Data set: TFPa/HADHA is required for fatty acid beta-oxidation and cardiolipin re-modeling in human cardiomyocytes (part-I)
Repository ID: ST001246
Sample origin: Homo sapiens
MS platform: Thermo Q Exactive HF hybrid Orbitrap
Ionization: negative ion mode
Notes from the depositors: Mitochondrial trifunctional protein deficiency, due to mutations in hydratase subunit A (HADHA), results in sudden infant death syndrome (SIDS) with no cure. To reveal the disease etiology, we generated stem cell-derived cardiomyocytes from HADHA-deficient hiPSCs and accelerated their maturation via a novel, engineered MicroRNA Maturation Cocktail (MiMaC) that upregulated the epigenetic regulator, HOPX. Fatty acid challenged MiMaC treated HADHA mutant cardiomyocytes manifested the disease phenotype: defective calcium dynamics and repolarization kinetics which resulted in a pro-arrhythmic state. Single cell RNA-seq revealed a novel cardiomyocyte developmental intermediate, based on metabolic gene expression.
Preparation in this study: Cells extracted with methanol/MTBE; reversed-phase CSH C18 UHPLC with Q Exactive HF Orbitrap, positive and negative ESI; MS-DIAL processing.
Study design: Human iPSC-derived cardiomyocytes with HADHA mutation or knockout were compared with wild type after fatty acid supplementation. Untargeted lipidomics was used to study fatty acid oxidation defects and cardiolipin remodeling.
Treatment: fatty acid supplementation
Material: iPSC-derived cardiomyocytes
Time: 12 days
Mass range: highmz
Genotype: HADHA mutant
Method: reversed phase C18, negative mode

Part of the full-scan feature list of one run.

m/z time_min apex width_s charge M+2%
1991.4646 5.49 3.7e4 3 1 -
1990.9604 5.49 3.7e4 3 1 -
1382.1178 5.49 1.2e5 3 1 46
1474.0599 5.49 5.9e4 4 1 -
1487.0761 5.49 5.3e4 3 - -
1698.1859 5.49 4.8e4 4 1 55
1609.1691 5.49 3.5e4 3 - -
1650.1660 5.49 3.4e4 5 1 104
1338.0700 5.49 3.0e4 3 1 44
1593.1844 5.50 1.2e5 7 1 19
1577.2275 5.50 7.0e4 3 - -
1302.0572 5.50 4.6e4 3 - -
1262.8188 5.50 3.0e4 5 - -
1326.0553 5.50 2.3e4 3 1 -
1686.1872 5.51 4.8e4 7 1 69
1551.2081 5.51 3.0e4 1 - -
1979.9630 5.51 2.7e4 4 - -
1275.8289 5.52 6.4e4 4 1 -
1450.0657 5.52 4.5e4 3 - -
1672.1708 5.52 2.5e4 3 1 72
1408.0403 5.52 2.3e4 2 1 -
1638.2041 5.53 1.6e5 4 1 -
1612.1874 5.53 1.2e5 3 1 -
1449.1381 5.53 7.5e4 3 1 -
1520.1512 5.53 6.0e4 3 1 -
1572.2086 5.53 4.1e4 3 - -
1570.0994 5.53 3.4e4 3 1 45
1289.8451 5.53 2.4e4 2 1 -
1472.1042 5.53 2.1e4 2 1 -
1452.1292 5.53 1.4e5 3 1 -
1624.1692 5.53 5.9e4 5 1 -
1440.0413 5.53 2.4e4 5 - -
1363.0609 5.53 2.3e4 3 - -
1569.1213 5.54 2.8e4 5 - -
1391.0112 5.54 2.5e4 2 1 85
1464.1213 5.54 1.6e5 3 1 19
1463.0784 5.54 5.6e4 5 - -
1419.0394 5.54 4.4e4 4 1 37
1659.2301 5.54 3.6e4 2 - -
1364.0658 5.54 3.2e4 3 1 -
1539.1441 5.54 3.2e4 1 - -
1249.8142 5.55 1.3e5 4 1 41
1644.2139 5.55 3.0e4 3 1 -
1562.1408 5.56 1.7e5 4 1 -
1499.1431 5.56 2.8e4 2 - -
1634.1289 5.57 8.0e4 3 1 53
1300.0552 5.57 6.8e4 3 1 36
1516.0693 5.57 1.1e5 4 - -
1470.1429 5.57 4.8e4 3 1 -
1336.0776 5.57 2.5e4 3 1 101
1632.0550 5.59 2.6e4 2 1 -
1480.0720 5.59 9.8e4 3 1 49
1607.0971 5.59 3.6e4 3 - -
1405.9652 5.59 2.7e4 4 1 -
1341.8254 5.60 1.7e5 4 1 35
1211.7507 5.60 1.6e5 5 1 32
1533.8509 5.60 1.6e5 3 1 -
1413.0771 5.60 1.5e5 3 1 49
1534.3167 5.60 1.4e5 2 1 -
1608.1196 5.60 1.3e5 3 1 -
1307.8188 5.60 1.2e5 4 1 39
1531.0965 5.60 1.1e5 3 - -
1356.0828 5.60 9.0e4 2 1 52
1441.0257 5.60 8.8e4 3 1 -
1491.0437 5.60 7.9e4 3 - -
1265.8529 5.60 6.6e4 4 1 50
1548.0987 5.60 6.2e4 3 - -
1534.3832 5.60 5.8e4 2 1 -
1367.8419 5.60 5.7e4 4 1 56
1379.9334 5.60 5.6e4 2 1 91
1607.1122 5.60 4.8e4 2 - -
1389.0752 5.60 4.5e4 5 - -
1290.8809 5.60 4.5e4 1 1 26
1533.7859 5.60 4.1e4 3 2 -
1337.8887 5.60 2.5e4 3 1 42
1470.0575 5.61 1.4e5 3 - -
1517.0708 5.61 9.3e4 5 - -
1511.3173 5.61 7.1e4 3 - -
1583.0909 5.61 6.3e4 4 - -
1595.2114 5.61 6.2e4 3 1 59
1444.0438 5.61 5.7e4 4 - -
1510.8602 5.61 5.6e4 2 - -
1327.8091 5.61 3.6e4 3 1 -
1344.8324 5.61 2.7e4 2 - -
1521.1572 5.62 4.2e4 2 - -
1445.0550 5.62 4.1e4 4 1 -
1515.1109 5.63 1.6e5 4 1 -
1390.0789 5.63 4.8e4 4 1 -
1417.0213 5.63 2.8e4 3 1 -
1241.8546 5.63 2.2e4 1 1 -
1355.9382 5.63 2.2e4 3 - -
1661.1551 5.63 3.2e4 6 - -
1567.1338 5.63 3.0e4 2 - -
1571.2122 5.63 2.7e4 1 1 -
1462.1073 5.63 1.7e5 4 - -
1582.0879 5.63 6.1e4 4 - -
1607.0972 5.63 2.6e4 2 - -
1637.1554 5.64 3.5e4 5 - -
1517.1341 5.64 3.9e4 2 - -
1435.0873 5.64 2.6e4 2 - -
1490.1146 5.65 1.4e5 4 1 -
1508.0659 5.65 1.1e5 3 1 -
1531.1443 5.65 5.4e4 3 - -
1305.8393 5.66 2.7e4 2 1 -
1456.0742 5.66 2.4e4 3 1 -
1516.0657 5.67 1.6e5 2 1 -
1540.0806 5.67 1.4e5 4 1 -
1568.1251 5.67 1.1e5 5 1 -
1393.8556 5.67 1.1e5 4 1 42
1592.1190 5.67 7.7e4 4 1 -
1576.1347 5.67 5.3e4 3 - -
1575.1798 5.67 4.7e4 5 - -
1618.1349 5.67 3.5e4 3 1 93
1638.1830 5.67 3.5e4 3 - -
1551.1012 5.67 3.3e4 2 - -
1464.1058 5.67 2.8e4 3 - -
1640.2188 5.67 2.6e4 2 1 -
1379.8408 5.67 2.5e4 2 1 -
1566.0884 5.67 2.3e4 1 1 -
1279.8246 5.67 1.1e5 5 1 -
1576.1215 5.67 5.8e4 2 - -
1525.0733 5.68 1.9e5 3 - -
1484.0997 5.69 6.0e4 3 - -
1475.0543 5.69 5.7e4 5 - -
1442.0609 5.69 3.8e4 4 - -
1597.1807 5.69 2.8e4 3 - -
1600.0598 5.69 2.6e4 2 1 -
1388.9656 5.69 2.5e4 1 - -
1465.0949 5.69 2.4e4 3 - -
1276.8838 5.69 2.4e4 4 - -
1372.0696 5.69 2.2e4 1 - -
1473.1384 5.70 1.9e5 3 - -
1293.0816 5.70 1.6e5 3 1 -
1397.0826 5.70 1.5e5 4 1 58
1573.1797 5.70 1.4e5 4 1 -
1288.0598 5.70 1.2e5 4 1 -
1282.0666 5.70 1.2e5 3 1 38
1501.8687 5.70 8.5e4 2 - -
1363.9468 5.70 7.9e4 3 1 46
1502.3216 5.70 7.1e4 3 1 -
1249.8636 5.70 6.5e4 5 1 49
1464.1340 5.70 5.6e4 3 - -
1425.0318 5.70 5.3e4 4 1 -
1287.0750 5.70 4.9e4 3 - -
1645.1534 5.70 4.7e4 5 - -
1474.0546 5.70 3.8e4 3 - -
1515.0904 5.70 3.7e4 2 - -
1321.8968 5.70 3.4e4 4 1 58
1346.1005 5.70 3.1e4 3 1 -
1302.0725 5.70 3.0e4 3 - -
1463.1254 5.71 1.4e5 4 - -
1444.1157 5.71 1.3e5 3 1 40
1517.0776 5.71 5.6e4 1 - -
1320.0830 5.71 5.0e4 3 1 25
1274.8848 5.71 4.5e4 5 1 -
1482.0874 5.71 4.0e4 2 1 -
1567.1595 5.71 3.9e4 1 - -
1639.1896 5.71 3.9e4 6 - -
1474.1465 5.71 3.9e4 4 - -
1371.0643 5.71 3.8e4 3 - -
1509.1163 5.71 3.2e4 3 - -
1619.1463 5.71 3.0e4 1 - -
1262.8255 5.71 2.8e4 1 - -
1491.0951 5.71 2.6e4 3 - -
1232.8317 5.71 2.4e4 2 - -
1304.0765 5.71 2.4e4 1 - -
1366.9556 5.71 2.3e4 2 - -
1399.0120 5.71 2.1e4 1 - -
1499.0598 5.72 3.0e4 2 - -
1570.1380 5.73 1.8e5 7 1 -
1489.1429 5.73 1.2e5 5 - -
1566.1724 5.73 1.0e5 3 - -
1533.1126 5.73 1.0e5 4 - -
1664.2224 5.73 7.5e4 3 1 73
1508.1032 5.73 5.6e4 4 - -
1576.2008 5.73 5.1e4 5 1 -
1644.1506 5.73 4.8e4 3 - -
1650.1998 5.73 3.5e4 3 1 -
1549.1878 5.73 3.3e4 4 - -
1309.0826 5.73 2.5e4 4 - -
1668.2197 5.73 6.4e4 4 - -
1640.2236 5.73 4.8e4 4 - -
1670.2323 5.73 2.8e4 2 - -
1682.2322 5.74 1.3e5 4 1 67
1340.0863 5.74 3.7e4 4 1 -
1481.1746 5.74 2.9e4 2 - -
1669.2217 5.75 5.9e4 4 - -
1582.1679 5.75 5.5e4 6 1 -
1490.1467 5.75 5.3e4 4 1 -
1598.2122 5.75 5.2e4 3 1 -
1641.2259 5.75 4.8e4 4 - -
1670.1888 5.75 4.4e4 3 - -
1559.1335 5.75 3.8e4 4 - -
1652.1937 5.75 2.9e4 5 1 -
1389.9637 5.75 2.7e4 6 - -
1629.1979 5.75 2.4e4 2 - -
1580.1555 5.75 1.2e5 6 - -
1593.1806 5.75 3.1e4 3 - -
1511.1716 5.75 2.5e4 1 - -
1585.1946 5.75 2.4e4 2 - -
1626.2052 5.75 2.3e4 2 1 -
1602.2087 5.76 1.4e5 4 1 -
1334.0964 5.76 4.2e4 4 1 -
1386.1278 5.76 3.5e4 3 1 50
1526.1809 5.76 7.9e4 3 - -
1566.1036 5.76 3.9e4 3 - -
1600.1446 5.76 2.8e4 3 1 -
1698.2190 5.76 2.6e4 4 1 -
1604.1830 5.77 8.1e4 4 - -
1576.0959 5.77 5.4e4 3 1 -
1574.2128 5.77 5.1e4 4 1 -
1536.1913 5.77 1.1e5 2 1 -
1581.1634 5.77 1.1e5 5 - -
1487.1258 5.77 9.2e4 3 - -
1605.1610 5.77 9.1e4 4 1 -
1360.1125 5.77 8.0e4 4 1 42
1671.1733 5.77 4.1e4 4 1 -
1585.1638 5.77 3.4e4 3 - -
1532.1214 5.78 1.6e5 6 - -
1578.1254 5.78 8.9e4 3 - -
1535.1443 5.78 6.4e4 4 - -
1550.0911 5.78 5.2e4 8 1 -
1708.2456 5.78 4.0e4 3 1 90
1856.2906 5.78 3.5e4 3 1 74
1527.1762 5.78 2.8e4 2 - -
1696.1895 5.79 2.2e4 2 1 -
1642.2364 5.79 1.4e5 3 1 64
1628.2220 5.79 7.2e4 2 1 -
1596.1486 5.79 6.7e4 5 1 -
1276.0570 5.79 5.6e4 2 1 -
1318.0677 5.79 5.5e4 2 1 -
1567.1008 5.79 4.7e4 4 - -
1608.1755 5.79 3.5e4 6 1 -
1584.1712 5.79 3.4e4 6 - -
1645.2286 5.79 2.9e4 5 - -
1453.5328 5.79 2.9e4 2 1 -
1326.0726 5.79 2.7e4 2 1 -
1830.2768 5.79 2.3e4 5 1 -
1294.0666 5.79 1.0e5 4 1 32
1592.1994 5.79 7.3e4 7 - -
1350.0284 5.79 5.6e4 3 1 34
1279.8238 5.79 4.7e4 5 1 -
1601.2365 5.79 4.3e4 2 - -
1307.0924 5.79 4.0e4 4 - -
1418.0586 5.79 3.5e4 4 1 -
1735.2614 5.79 3.4e4 2 - -
1781.2670 5.79 3.3e4 2 1 -
1407.5207 5.79 3.1e4 2 2 -
1939.3430 5.79 3.1e4 3 1 -
1637.1293 5.79 3.1e4 2 1 20
1694.2411 5.79 2.9e4 4 - -
1372.8526 5.79 2.4e4 2 - -
1449.0449 5.79 2.4e4 3 - -
1370.0979 5.79 2.4e4 1 1 -
1356.1331 5.79 2.2e4 2 - -
1627.1768 5.79 2.1e4 2 - -
1640.6113 5.80 3.0e4 2 - -
1683.6433 5.80 2.5e4 2 - -
1637.6299 5.80 2.7e4 2 2 -
1574.1855 5.81 4.2e4 2 1 -
1285.8130 5.81 3.0e4 3 1 -
1765.2629 5.81 2.2e4 3 - -
1264.3319 5.81 7.2e4 3 1 -
1331.8178 5.81 5.5e4 3 1 -
1500.0644 5.81 4.2e4 2 - -
1614.5967 5.81 3.2e4 2 2 -
1662.1327 5.81 2.6e4 1 2 -
1649.6298 5.81 2.4e4 1 - -
1752.7596 5.81 2.3e4 2 - -
1262.8259 5.81 2.2e4 2 - -
1445.0773 5.82 1.9e5 3 - -
1468.0743 5.82 1.1e5 4 1 -
1987.3463 5.82 1.0e5 2 1 74
1630.1761 5.82 8.3e4 3 1 64
1461.1048 5.82 6.6e4 2 - -
1607.1789 5.82 6.1e4 5 - -
1620.1525 5.82 4.7e4 4 1 76
1628.9634 5.82 4.5e4 3 1 39
1398.0240 5.82 4.2e4 1 1 -
1780.2591 5.82 4.1e4 2 - -
1693.2519 5.82 3.4e4 2 - -
1263.0101 5.82 3.2e4 3 - -
1626.5925 5.82 3.1e4 1 - -
1752.2572 5.82 3.0e4 1 1 -
1736.2570 5.82 2.8e4 3 - -
1285.0810 5.82 2.2e4 2 - -
1305.8374 5.82 2.2e4 2 - -
1678.2245 5.82 2.2e4 1 - -
1466.0568 5.82 3.6e4 2 1 -
1640.1086 5.83 2.7e4 4 - -
1567.1851 5.83 2.4e4 2 - -
1444.0732 5.83 1.9e5 3 - -
1460.1049 5.83 7.6e4 2 - -
1516.0670 5.83 7.6e4 2 1 -
1586.1090 5.83 4.8e4 2 1 -
1375.0157 5.83 4.0e4 3 - -
1537.1197 5.83 3.5e4 3 - -
1991.8745 5.83 2.5e4 2 - -
1966.8675 5.83 2.5e4 1 - -
1479.9898 5.83 2.5e4 3 - -
1562.1228 5.84 1.6e5 3 1 -
1492.0782 5.84 1.4e5 2 1 -
1543.0972 5.84 1.2e5 4 - -
1474.1580 5.84 9.3e4 5 - -
1511.1247 5.84 6.3e4 1 - -
1264.6566 5.84 6.2e4 3 - -
1282.0658 5.84 5.8e4 3 1 62
1433.0762 5.84 5.1e4 3 1 -
1734.7356 5.84 3.6e4 2 - -
1501.1791 5.84 3.6e4 3 - -
1566.0850 5.84 3.5e4 3 - -
1832.2903 5.84 3.5e4 2 1 -
1743.7430 5.84 3.2e4 2 - -
1252.8850 5.84 3.1e4 2 - -
1709.7251 5.84 3.0e4 2 - -
1281.8318 5.84 2.7e4 2 - -
1777.7696 5.84 2.7e4 1 - -
1419.1055 5.84 2.6e4 3 - -
1440.0812 5.84 7.6e4 4 - -
1308.0814 5.84 6.4e4 3 1 -
1333.0872 5.84 5.9e4 4 - -
1266.0701 5.84 4.6e4 4 1 -
1542.0852 5.86 1.5e5 5 - -
1332.0848 5.86 8.3e4 4 - -
1278.0691 5.86 8.2e4 3 1 44
1441.0827 5.86 6.6e4 4 - -
1432.0772 5.86 6.3e4 4 - -
1475.1641 5.86 8.7e4 3 - -
1510.1176 5.86 8.1e4 3 - -
1576.2058 5.86 6.6e4 3 1 72
1452.2964 5.86 1.0e5 1 1 -
1540.0979 5.86 1.0e5 4 - -
1452.8683 5.86 8.4e4 4 - -
1592.1181 5.86 5.4e4 2 - -
1334.0953 5.86 5.4e4 5 1 -
1882.3077 5.86 4.3e4 2 1 104
1536.1300 5.86 3.7e4 3 - -
1451.0542 5.87 6.4e4 4 - -
1557.1876 5.87 4.5e4 2 - -
1503.3263 5.87 1.6e5 3 - -
1550.1966 5.87 9.6e4 4 1 64
1597.1431 5.87 4.8e4 2 - -
1500.9803 5.87 4.1e4 3 - -
1593.1272 5.88 4.9e4 4 - -
1502.3866 5.88 7.6e4 3 - -
1501.8037 5.88 7.2e4 3 2 -
1365.9515 5.88 5.3e4 4 - -
1412.1459 5.88 4.8e4 4 1 36
1533.1307 5.89 1.2e5 4 - -
1541.0904 5.89 1.1e5 4 - -
1527.1856 5.89 1.1e5 6 - -
1466.0950 5.89 5.6e4 3 1 78
1600.0551 5.89 5.4e4 3 1 -
1213.7657 5.90 1.8e5 3 1 30
1399.0863 5.90 1.4e5 4 1 -
1498.1110 5.90 1.4e5 5 - -
1363.9476 5.90 9.0e4 4 1 -
1274.8821 5.90 5.9e4 4 1 69
1388.9628 5.90 2.3e4 3 1 -
1501.0841 5.90 1.8e5 4 - -
1614.1810 5.90 1.7e5 4 1 63
1316.0842 5.90 1.6e5 4 1 49
1459.1607 5.90 1.5e5 2 1 -
1431.0900 5.90 1.1e5 6 - -
1606.1713 5.90 1.1e5 4 - -
1668.2230 5.90 1.1e5 3 1 52
1550.0952 5.90 1.0e5 3 1 48
1469.1235 5.90 1.0e5 4 - -
1249.8609 5.90 8.7e4 4 1 51
1493.1136 5.90 6.0e4 3 - -
1534.1184 5.90 5.8e4 3 - -
1580.1564 5.90 4.7e4 2 1 62
1288.0609 5.90 3.8e4 4 - -
1423.0978 5.90 2.2e4 3 1 -
1462.1637 5.91 4.8e4 1 - -
1694.2385 5.91 4.5e4 2 1 55
1321.8957 5.91 3.4e4 2 - -
1318.8520 5.91 3.3e4 3 - -
1290.8496 5.91 3.5e4 4 - -
1500.0754 5.92 1.2e5 4 - -
1569.1128 5.92 5.3e4 3 - -
1561.2041 5.92 4.8e4 3 - -
1458.1079 5.92 4.4e4 2 - -
1657.2753 5.92 4.1e4 3 - -
1709.2457 5.92 2.6e4 3 - -
1641.2379 5.93 2.1e4 2 1 -
1572.1349 5.94 1.9e5 3 1 59
1524.1275 5.94 1.6e5 2 - -
1413.8843 5.94 1.4e5 3 1 41
1594.1310 5.94 1.1e5 1 1 46
1607.1779 5.94 9.4e4 4 - -
1461.1731 5.94 9.0e4 3 - -
1278.0710 5.94 8.6e4 3 - -
1327.8460 5.94 8.1e4 4 1 34
1629.2519 5.94 7.4e4 3 1 50
1576.2718 5.94 7.3e4 2 1 48
1655.2682 5.94 7.2e4 2 1 -
1387.8660 5.94 6.3e4 3 1 37
1644.2232 5.94 6.3e4 2 1 40
1499.1168 5.94 5.6e4 4 - -
